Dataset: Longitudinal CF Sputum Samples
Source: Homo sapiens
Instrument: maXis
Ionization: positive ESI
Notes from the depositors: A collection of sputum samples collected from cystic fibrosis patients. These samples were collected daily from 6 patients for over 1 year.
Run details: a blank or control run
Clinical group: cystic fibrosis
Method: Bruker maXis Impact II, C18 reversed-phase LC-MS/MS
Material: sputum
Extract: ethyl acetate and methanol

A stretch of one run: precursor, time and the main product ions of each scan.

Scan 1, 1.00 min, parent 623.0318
{"msms": [[291.9411, 7], [309.9489, 7], [310.0136, 7], [331.9594, 11], [351.9641, 7], [353.9545, 15], [370.9662, 9], [393.9707, 17], [413.9769, 15], [415.9697, 18], [455.9816, 16], [475.9987, 25], [477.9918, 38], [478.9704, 7], [540.0123, 100], [541.0123, 9], [558.0163, 35], [623.0337, 84]]}

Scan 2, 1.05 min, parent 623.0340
{"msms": [[291.9469, 7], [331.9537, 8], [336.9550, 7], [351.9651, 18], [393.9747, 26], [413.9804, 17], [415.9710, 23], [455.9857, 17], [457.9874, 7], [475.9961, 28], [477.9881, 44], [540.0052, 100], [541.0074, 11], [558.0157, 37], [623.0340, 99]]}

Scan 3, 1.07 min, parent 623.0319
{"msms": [[245.9366, 9], [274.9328, 9], [289.9440, 9], [291.9351, 8], [311.9449, 8], [331.9553, 12], [351.9571, 11], [371.9693, 8], [373.9677, 11], [393.9716, 28], [413.9770, 19], [415.9691, 14], [416.9576, 8], [455.9875, 27], [457.9823, 15], [475.9937, 26], [477.9884, 40], [540.0054, 100], [541.0278, 11], [558.0148, 48], [559.0173, 8], [623.0314, 89]]}

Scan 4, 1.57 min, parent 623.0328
{"msms": [[269.9330, 7], [270.9820, 8], [289.9490, 11], [311.9440, 9], [331.9561, 21], [349.9697, 6], [393.9756, 18], [413.9779, 12], [414.9597, 7], [415.9677, 9], [416.9706, 7], [455.9881, 23], [457.9902, 10], [475.9986, 22], [477.9905, 36], [540.0080, 100], [541.0148, 12], [558.0125, 26], [623.0335, 87]]}

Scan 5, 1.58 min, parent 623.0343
{"msms": [[289.9405, 11], [311.9525, 8], [329.9589, 13], [331.9544, 18], [351.9603, 15], [353.9500, 8], [373.9597, 8], [393.9742, 33], [413.9810, 19], [415.9761, 11], [433.9829, 8], [455.9843, 36], [475.9943, 28], [477.9895, 41], [540.0088, 94], [558.0175, 49], [623.0318, 100]]}

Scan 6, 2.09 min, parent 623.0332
{"msms": [[269.9364, 12], [349.9651, 8], [352.9457, 7], [393.9713, 33], [413.9819, 15], [414.9625, 10], [415.9656, 10], [416.9622, 15], [455.9921, 24], [457.9929, 15], [475.9986, 21], [477.9916, 47], [540.0062, 100], [541.0172, 8], [558.0134, 49], [623.0293, 75]]}

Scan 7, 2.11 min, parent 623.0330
{"msms": [[244.9196, 7], [245.9352, 7], [331.9543, 13], [351.9640, 11], [353.9476, 7], [393.9687, 18], [413.9835, 25], [415.9687, 16], [455.9877, 17], [476.0003, 12], [477.9886, 32], [540.0062, 100], [541.0041, 11], [558.0138, 39], [559.0143, 9], [623.0301, 72]]}

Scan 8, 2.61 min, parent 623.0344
{"msms": [[267.9425, 7], [331.9566, 12], [333.9499, 10], [349.9653, 6], [351.9612, 18], [371.9742, 7], [393.9743, 28], [413.9771, 12], [415.9741, 8], [455.9895, 19], [475.9982, 10], [477.9939, 28], [540.0067, 100], [541.0091, 16], [558.0125, 37], [623.0303, 73]]}

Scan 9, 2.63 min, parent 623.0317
{"msms": [[288.9398, 7], [289.9466, 9], [290.9256, 7], [311.9524, 10], [331.9620, 17], [351.9632, 9], [353.9558, 10], [391.9744, 7], [393.9720, 23], [413.9813, 21], [415.9700, 17], [455.9894, 12], [475.9921, 20], [477.9920, 23], [540.0075, 100], [541.0022, 9], [558.0189, 26], [623.0342, 91]]}

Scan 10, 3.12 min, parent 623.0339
{"msms": [[289.9417, 7], [329.9580, 7], [331.9495, 8], [351.9555, 9], [352.9493, 8], [393.9738, 20], [413.9740, 8], [415.9653, 11], [455.9843, 18], [476.0004, 16], [477.9919, 47], [540.0063, 96], [541.0039, 14], [558.0223, 46], [623.0342, 100]]}

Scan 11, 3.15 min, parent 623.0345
{"msms": [[290.0060, 8], [331.9554, 16], [373.9569, 10], [391.9705, 9], [393.9699, 24], [413.9719, 10], [415.9742, 15], [455.9897, 27], [475.9953, 41], [477.9889, 29], [540.0049, 100], [541.0140, 14], [558.0140, 25], [623.0320, 65]]}

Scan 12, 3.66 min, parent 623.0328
{"msms": [[206.9703, 9], [269.9400, 8], [287.9509, 9], [331.9632, 12], [349.9605, 8], [393.9762, 13], [413.9782, 18], [415.9746, 9], [455.9850, 18], [457.9863, 10], [475.9993, 26], [477.9889, 40], [540.0068, 86], [541.0020, 10], [558.0127, 30], [623.0336, 100]]}

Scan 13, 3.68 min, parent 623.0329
{"msms": [[331.9570, 21], [332.9375, 10], [351.9645, 19], [393.9687, 21], [413.9777, 17], [415.9543, 9], [455.9893, 31], [475.9984, 24], [477.9903, 45], [479.0003, 11], [540.0056, 96], [541.0112, 23], [558.0162, 43], [623.0359, 100]]}

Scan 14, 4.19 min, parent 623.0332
{"msms": [[125.9881, 8], [287.9473, 8], [329.9558, 11], [331.9538, 25], [351.9654, 13], [353.9571, 11], [373.9645, 10], [393.9732, 37], [413.9767, 14], [455.9838, 14], [475.9919, 10], [477.9916, 37], [540.0060, 100], [541.0144, 21], [558.0135, 41], [623.0325, 90]]}

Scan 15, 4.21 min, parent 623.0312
{"msms": [[289.9462, 11], [309.9613, 12], [331.9557, 25], [333.9518, 15], [351.9594, 12], [391.9898, 12], [393.9747, 31], [413.9817, 19], [415.9730, 19], [455.9962, 13], [475.9992, 15], [477.9899, 42], [478.9994, 12], [540.0089, 100], [541.0153, 14], [558.0205, 51], [623.0313, 87]]}

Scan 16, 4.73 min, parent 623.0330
{"msms": [[309.9521, 8], [331.9587, 10], [393.9757, 31], [411.9862, 8], [415.9755, 13], [455.9945, 15], [457.9827, 12], [475.9981, 32], [477.9846, 32], [520.0110, 9], [540.0067, 100], [558.0229, 42], [559.0134, 10], [623.0334, 73]]}

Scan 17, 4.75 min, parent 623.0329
{"msms": [[269.9370, 9], [331.9537, 12], [393.9686, 30], [394.9714, 12], [413.9772, 20], [415.9756, 14], [455.9893, 35], [475.9989, 31], [477.9905, 35], [540.0062, 100], [541.0179, 20], [558.0165, 33], [602.0267, 11], [623.0334, 77]]}

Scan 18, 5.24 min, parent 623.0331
{"msms": [[193.0832, 10], [291.9437, 10], [309.9523, 10], [323.1468, 16], [337.1632, 18], [353.9588, 11], [373.9641, 13], [393.9789, 29], [413.9820, 16], [415.9678, 11], [415.9961, 11], [476.0003, 20], [477.0053, 11], [478.0007, 25], [540.0092, 75], [558.0144, 27], [623.0314, 100]]}

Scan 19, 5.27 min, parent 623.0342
{"msms": [[289.9434, 11], [293.1347, 9], [331.9568, 19], [351.9585, 16], [393.9782, 24], [413.9732, 14], [415.9765, 25], [455.9890, 31], [457.9859, 9], [475.9931, 19], [477.9868, 32], [540.0060, 80], [558.0224, 22], [602.0231, 9], [623.0325, 100]]}

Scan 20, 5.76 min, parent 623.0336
{"msms": [[311.9594, 16], [331.9529, 26], [343.1715, 15], [351.9629, 17], [395.9713, 14], [413.9829, 17], [415.9680, 23], [455.9885, 42], [475.9971, 35], [477.9922, 81], [540.0081, 89], [541.0131, 17], [558.0211, 46], [623.0319, 100]]}

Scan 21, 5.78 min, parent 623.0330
{"msms": [[307.1514, 17], [309.1444, 11], [309.9505, 14], [331.9620, 14], [351.9672, 11], [393.9725, 29], [413.9811, 17], [415.9825, 11], [455.9914, 14], [457.9825, 14], [475.9972, 24], [477.9903, 58], [540.0097, 100], [541.0110, 12], [558.0165, 44], [623.0285, 83]]}

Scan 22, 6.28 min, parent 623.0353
{"msms": [[123.0372, 23], [204.9744, 10], [289.9462, 13], [351.9637, 12], [393.9763, 11], [455.9868, 20], [475.9928, 25], [477.9941, 19], [540.0081, 100], [541.0048, 10], [558.0139, 24], [623.0330, 84]]}

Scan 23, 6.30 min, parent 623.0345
{"msms": [[197.0724, 15], [255.1263, 13], [279.1198, 16], [285.1275, 12], [289.9402, 11], [291.9388, 14], [293.1366, 14], [351.9590, 21], [393.9687, 24], [413.9810, 20], [415.9764, 14], [455.9825, 16], [475.9954, 30], [477.9903, 59], [540.0097, 99], [558.0195, 56], [623.0328, 100]]}

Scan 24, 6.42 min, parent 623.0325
{"msms": [[321.1328, 11], [351.9674, 11], [353.1574, 9], [413.9849, 13], [415.9762, 14], [455.9896, 18], [475.9880, 20], [477.9896, 35], [540.0071, 100], [541.0159, 13], [558.0114, 20], [623.0338, 67]]}

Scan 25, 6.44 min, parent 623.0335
{"msms": [[221.0706, 12], [223.0905, 13], [267.9449, 11], [290.9295, 10], [331.9556, 36], [338.1685, 12], [393.9738, 31], [413.9881, 17], [415.9729, 11], [455.9878, 31], [457.9882, 11], [475.9926, 21], [477.9902, 41], [540.0046, 100], [541.0107, 12], [558.0131, 23], [623.0349, 90]]}

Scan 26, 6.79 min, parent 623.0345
{"msms": [[123.0396, 10], [181.0833, 10], [193.0806, 10], [207.1001, 11], [209.0787, 11], [235.0978, 11], [283.1214, 11], [323.1534, 14], [331.9480, 11], [351.9553, 15], [373.9620, 11], [393.9672, 24], [395.9681, 13], [413.9771, 18], [415.9738, 17], [455.9856, 19], [475.9928, 37], [477.9958, 31], [540.0062, 100], [541.0127, 21], [558.0200, 44], [623.0298, 84]]}

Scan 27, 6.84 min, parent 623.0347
{"msms": [[309.1361, 11], [323.1478, 11], [351.9625, 12], [393.9744, 11], [395.9683, 10], [413.9843, 15], [415.9678, 11], [455.9930, 26], [475.9958, 27], [478.0004, 23], [540.0066, 100], [541.0093, 11], [558.0172, 42], [623.0336, 86]]}

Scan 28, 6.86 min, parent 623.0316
{"msms": [[125.9877, 12], [197.0752, 14], [209.0745, 13], [281.1404, 13], [309.1320, 12], [310.9377, 11], [339.1446, 12], [351.9637, 12], [367.2149, 13], [373.9639, 20], [393.9752, 44], [413.9733, 15], [415.9700, 15], [455.9854, 15], [457.9786, 19], [475.9932, 20], [477.9909, 45], [540.0098, 100], [558.0164, 32], [623.0309, 78]]}

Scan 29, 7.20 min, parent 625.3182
{"msms": [[181.0854, 4], [209.0744, 4], [237.1091, 5], [279.0858, 3], [279.1202, 4], [289.9418, 4], [321.1617, 3], [323.1529, 4], [331.9614, 3], [393.9745, 5], [455.9828, 7], [475.9950, 7], [477.9910, 4], [540.0088, 13], [558.0182, 10], [622.0309, 100], [623.0341, 25]]}

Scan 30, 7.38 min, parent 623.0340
{"msms": [[123.0376, 29], [137.0564, 14], [181.0831, 22], [195.0980, 13], [197.0797, 22], [209.0791, 13], [237.1046, 18], [292.9231, 17], [309.1702, 18], [309.9551, 13], [321.1346, 18], [323.1476, 14], [329.9568, 15], [367.2168, 12], [393.9731, 38], [413.9771, 28], [415.9707, 33], [475.9974, 37], [477.9893, 31], [540.0077, 100], [558.0193, 32], [623.0332, 72]]}

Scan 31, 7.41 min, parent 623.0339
{"msms": [[123.0346, 11], [181.0863, 11], [193.0792, 12], [209.0732, 18], [221.1124, 25], [287.9469, 14], [307.1517, 12], [321.1684, 14], [331.9370, 14], [351.9607, 11], [393.9755, 24], [413.9786, 12], [455.9907, 17], [475.9980, 37], [477.9886, 27], [540.0068, 100], [558.0208, 51], [623.0318, 79]]}

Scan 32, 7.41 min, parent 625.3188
{"msms": [[137.0583, 8], [163.0739, 4], [181.0847, 5], [261.1741, 4], [267.9427, 4], [323.1474, 5], [331.9564, 5], [351.1478, 5], [393.9705, 4], [415.9749, 4], [455.9919, 6], [457.9753, 4], [475.9890, 8], [540.0058, 27], [558.0222, 8], [622.0295, 100], [623.0296, 16]]}

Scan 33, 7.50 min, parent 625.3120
{"msms": [[123.0383, 7], [137.0551, 3], [163.0704, 3], [237.1029, 3], [267.1291, 3], [279.1290, 4], [295.1526, 3], [311.9423, 3], [323.1488, 4], [325.1647, 5], [331.9591, 4], [393.9649, 6], [413.9809, 5], [415.9734, 3], [455.9927, 3], [475.9953, 6], [476.9912, 3], [477.9930, 8], [540.0082, 14], [622.0311, 100], [623.0305, 24]]}

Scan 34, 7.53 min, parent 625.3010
{"msms": [[123.0378, 4], [137.0532, 3], [163.0713, 3], [193.0835, 3], [197.0774, 3], [413.9815, 6], [455.9838, 5], [475.9960, 5], [477.9901, 6], [540.0056, 14], [541.0103, 3], [558.0161, 6], [622.0302, 100], [623.0349, 24]]}

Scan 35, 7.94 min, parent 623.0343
{"msms": [[115.0706, 15], [123.0384, 30], [137.0539, 19], [193.0806, 18], [249.1057, 16], [251.1245, 14], [287.9473, 15], [295.1485, 17], [331.9491, 19], [353.9622, 25], [393.9630, 20], [397.1783, 14], [413.9734, 32], [415.9738, 18], [455.9801, 16], [475.9931, 35], [477.9931, 53], [540.0058, 93], [558.0206, 42], [559.0289, 17], [623.0311, 100]]}

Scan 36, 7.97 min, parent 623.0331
{"msms": [[123.0400, 35], [137.0550, 29], [181.0843, 30], [251.1257, 26], [265.1055, 21], [293.1346, 20], [319.1531, 20], [325.1659, 21], [331.9554, 52], [349.2800, 21], [381.1930, 20], [393.9645, 36], [413.9781, 22], [455.9898, 34], [475.9945, 23], [477.9831, 59], [540.0089, 100], [541.0094, 25], [558.0198, 56], [623.0330, 87]]}

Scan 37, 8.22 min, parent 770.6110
{"msms": [[86.0926, 5], [123.0398, 15], [137.0555, 16], [164.0824, 5], [179.0690, 6], [184.0718, 100], [185.0733, 6], [195.0954, 6], [197.0818, 10], [223.0919, 7], [291.1536, 7], [319.2242, 5]]}

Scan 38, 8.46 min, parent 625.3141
{"msms": [[97.0588, 4], [121.0624, 5], [123.0375, 11], [123.0803, 10], [179.0750, 4], [181.0809, 8], [209.0814, 8], [223.0935, 9], [267.1176, 5], [279.1189, 8], [290.9330, 7], [329.1557, 6], [351.9538, 5], [359.2256, 4], [393.9706, 7], [415.9763, 5], [475.9970, 7], [477.9852, 10], [540.0053, 21], [558.0236, 8], [622.0314, 100], [623.0323, 24]]}

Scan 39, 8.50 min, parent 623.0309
{"msms": [[123.0391, 35], [137.0552, 22], [149.0464, 12], [181.0778, 17], [193.0855, 13], [221.1138, 14], [253.1032, 13], [265.0927, 13], [279.1265, 14], [279.1594, 16], [311.1501, 17], [325.1544, 14], [331.9550, 17], [353.1648, 15], [393.9683, 18], [413.9711, 15], [455.9905, 18], [475.9940, 22], [477.9911, 57], [540.0071, 100], [558.0150, 30], [623.0284, 70]]}

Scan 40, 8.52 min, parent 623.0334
{"msms": [[123.0382, 22], [137.0581, 26], [197.0796, 14], [295.1549, 14], [307.1500, 13], [309.1328, 12], [323.1435, 14], [331.9541, 16], [336.2021, 10], [351.9586, 12], [393.9746, 12], [415.9777, 16], [455.9861, 11], [475.9903, 20], [477.9908, 29], [540.0117, 100], [558.0226, 30], [623.0333, 81]]}

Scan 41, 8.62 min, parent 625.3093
{"msms": [[123.0375, 7], [123.0774, 5], [125.0181, 4], [135.0763, 5], [137.0561, 6], [181.0811, 7], [193.0778, 5], [209.0811, 6], [263.1243, 6], [309.1313, 4], [337.1672, 4], [351.9674, 4], [393.9720, 4], [455.9796, 4], [475.9925, 8], [477.9913, 6], [540.0022, 12], [541.0040, 6], [558.0223, 9], [559.0186, 5], [622.0303, 100], [623.0335, 25]]}

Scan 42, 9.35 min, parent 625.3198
{"msms": [[111.0791, 5], [123.0382, 7], [137.0556, 9], [149.0543, 6], [165.0489, 4], [181.0848, 6], [209.0762, 6], [237.1133, 5], [253.1049, 7], [255.1166, 4], [267.1209, 4], [295.1532, 5], [309.1333, 5], [325.1614, 4], [331.9472, 5], [475.9963, 10], [477.9892, 10], [540.0078, 13], [558.0181, 7], [559.0206, 4], [622.0284, 100], [623.0341, 11]]}

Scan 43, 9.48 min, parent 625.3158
{"msms": [[95.0823, 5], [123.0394, 22], [165.0547, 5], [193.0812, 5], [209.0755, 8], [251.1249, 7], [279.1242, 7], [325.1675, 5], [327.1407, 5], [331.9496, 5], [339.1396, 6], [381.1626, 5], [393.9700, 9], [415.9760, 7], [455.9838, 7], [475.9934, 12], [477.9805, 10], [540.0103, 13], [541.0148, 9], [558.0160, 13], [622.0300, 100], [623.0270, 25]]}

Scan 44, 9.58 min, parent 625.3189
{"msms": [[123.0380, 16], [137.0564, 5], [163.0685, 4], [165.0854, 4], [193.0820, 6], [195.0955, 4], [209.0789, 4], [221.1151, 8], [223.0951, 4], [235.1290, 4], [237.1126, 5], [253.1432, 7], [265.1396, 4], [267.1216, 8], [393.9720, 6], [456.0011, 4], [475.9926, 6], [477.9881, 6], [540.0061, 21], [558.0159, 12], [622.0317, 100], [623.0299, 27]]}

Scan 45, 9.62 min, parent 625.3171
{"msms": [[121.1012, 4], [123.0398, 5], [137.0534, 4], [193.0805, 8], [197.0802, 4], [237.1095, 10], [279.1621, 4], [309.1671, 7], [321.1402, 4], [325.1624, 4], [329.1591, 3], [337.1645, 4], [351.9550, 3], [363.2450, 4], [393.9725, 5], [475.9897, 5], [477.9917, 5], [540.0074, 12], [541.0071, 6], [558.0194, 8], [622.0281, 100], [623.0274, 14]]}

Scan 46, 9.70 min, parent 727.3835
{"msms": [[123.0380, 20], [137.0547, 9], [175.1470, 7], [181.0808, 9], [184.0723, 100], [209.0770, 10], [235.1308, 7], [237.1135, 10], [237.1427, 6], [255.1197, 10], [267.1219, 8], [323.1486, 7], [329.1566, 9], [337.2785, 12], [339.2914, 18], [361.2730, 7], [392.2995, 8], [542.4905, 28], [543.5015, 7], [589.5577, 6], [666.4833, 17], [667.4768, 7]]}

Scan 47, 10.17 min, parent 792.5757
{"msms": [[86.0907, 3], [95.0807, 2], [124.9975, 2], [146.9813, 2], [184.0726, 100], [185.0750, 12], [265.2527, 5], [339.2942, 3], [341.3075, 3], [352.2923, 2], [603.5353, 3], [605.5532, 33], [606.5551, 11], [607.5593, 4]]}

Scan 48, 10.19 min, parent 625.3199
{"msms": [[121.0578, 11], [123.0396, 25], [137.0557, 10], [153.0531, 7], [179.0658, 13], [181.0833, 8], [193.0841, 20], [209.0787, 13], [221.1191, 8], [253.1085, 11], [307.1520, 8], [323.1439, 10], [325.1615, 7], [342.1631, 9], [393.9687, 7], [413.9774, 7], [455.9853, 9], [477.9992, 10], [540.0131, 18], [558.0179, 7], [622.0337, 100], [623.0377, 19]]}

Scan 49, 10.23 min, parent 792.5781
{"msms": [[86.0929, 2], [95.0798, 3], [109.0983, 2], [124.9966, 3], [184.0725, 100], [185.0763, 8], [339.2916, 2], [341.3035, 4], [352.2858, 2], [603.5366, 3], [604.5404, 3], [605.5502, 23], [606.5570, 12], [607.5562, 4]]}

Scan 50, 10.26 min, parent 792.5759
{"msms": [[86.0918, 4], [95.0813, 3], [109.0952, 2], [124.9964, 3], [184.0720, 100], [185.0758, 6], [265.2535, 3], [341.3077, 3], [352.2847, 3], [603.5317, 3], [605.5515, 23], [606.5543, 11], [607.5568, 3]]}

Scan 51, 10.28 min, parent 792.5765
{"msms": [[86.0919, 4], [95.0836, 2], [109.0963, 3], [123.0372, 2], [184.0720, 100], [185.0742, 9], [265.2519, 3], [341.3043, 3], [352.2854, 3], [603.5338, 3], [605.5516, 26], [606.5552, 13], [607.5619, 3]]}

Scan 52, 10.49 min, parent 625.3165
{"msms": [[95.0846, 8], [123.0390, 14], [135.1148, 7], [137.0522, 12], [181.0796, 11], [193.0809, 10], [205.0816, 8], [209.0762, 8], [221.1130, 8], [237.1098, 23], [251.1255, 8], [269.1312, 7], [309.1653, 8], [323.1456, 9], [337.1644, 10], [455.9901, 7], [475.9875, 8], [477.9921, 12], [540.0043, 20], [558.0173, 7], [622.0315, 100], [623.0303, 27]]}

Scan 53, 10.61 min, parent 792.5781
{"msms": [[81.0651, 2], [86.0926, 4], [95.0808, 3], [109.0985, 2], [124.9960, 3], [184.0725, 100], [185.0764, 10], [186.0756, 2], [341.3068, 2], [352.2852, 3], [603.5354, 4], [605.5508, 21], [606.5571, 8], [607.5573, 3]]}

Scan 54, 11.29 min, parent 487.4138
{"msms": [[101.0567, 3], [109.0947, 5], [111.0778, 3], [115.0709, 5], [123.0372, 10], [123.0782, 4], [125.0172, 4], [177.0884, 4], [181.0783, 8], [197.0760, 4], [209.0816, 5], [211.0956, 3], [237.1403, 4], [281.1353, 4], [485.3943, 14], [487.4144, 100]]}

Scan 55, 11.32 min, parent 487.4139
{"msms": [[101.0559, 4], [123.0407, 13], [137.0571, 8], [183.0701, 6], [197.0805, 5], [207.0953, 4], [269.1413, 4], [295.1490, 4], [431.3553, 4], [485.3929, 6], [487.4147, 100]]}

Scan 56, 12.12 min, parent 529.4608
{"msms": [[97.0603, 6], [121.0586, 11], [123.0396, 24], [137.0564, 19], [179.0679, 5], [181.0830, 11], [197.0795, 7], [209.0786, 17], [223.0967, 9], [237.1095, 8], [251.1247, 8], [253.1049, 6], [267.1242, 9], [269.1362, 9], [283.1133, 10], [295.1496, 6], [309.1278, 5], [339.1679, 5], [473.3118, 6], [527.2886, 5], [527.4486, 15], [529.4619, 100]]}

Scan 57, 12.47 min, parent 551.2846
{"msms": [[123.0395, 100], [137.0536, 41], [179.0650, 27], [193.0861, 64], [205.0834, 32], [209.0754, 49], [221.1153, 34], [223.0921, 40], [237.1122, 88], [251.1247, 44], [253.1049, 27], [265.1447, 27], [267.1187, 28], [269.1349, 27], [277.1434, 28], [293.1360, 47], [293.1724, 27], [295.1122, 42], [305.1750, 32], [307.1552, 50], [309.1685, 33], [489.3695, 29]]}

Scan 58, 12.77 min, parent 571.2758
{"msms": [[123.0384, 100], [137.0541, 47], [165.0512, 28], [177.0893, 24], [181.0824, 90], [183.0611, 62], [193.0822, 53], [195.1030, 32], [197.0761, 48], [209.0778, 52], [211.0938, 38], [237.1088, 46], [251.1250, 50], [255.1192, 40], [267.1214, 27], [269.1338, 29], [309.1304, 34], [313.1640, 25], [325.1677, 43], [329.1589, 35], [569.3051, 29], [569.4912, 46]]}

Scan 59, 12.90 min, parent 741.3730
{"msms": [[123.0397, 21], [137.0537, 11], [179.0634, 5], [181.0829, 9], [184.0728, 100], [193.0816, 8], [195.0967, 6], [196.0668, 5], [209.0801, 7], [251.1223, 7], [255.1233, 6], [267.1198, 7], [269.1398, 5], [323.1469, 7], [361.2790, 7], [367.1752, 6], [369.1917, 6], [381.1894, 8], [385.1835, 8], [397.1886, 5], [399.2102, 6], [605.5449, 5]]}

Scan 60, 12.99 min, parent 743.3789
{"msms": [[123.0384, 16], [137.0542, 8], [179.0674, 8], [181.0791, 13], [183.0608, 6], [184.0727, 100], [193.0826, 9], [211.0901, 7], [237.1112, 7], [251.1282, 9], [255.1198, 11], [293.1728, 6], [307.1544, 5], [311.1431, 5], [325.1625, 7], [329.1560, 6], [341.1585, 6], [369.1840, 7], [379.1746, 5], [383.2009, 7], [385.1790, 14], [605.5548, 12]]}
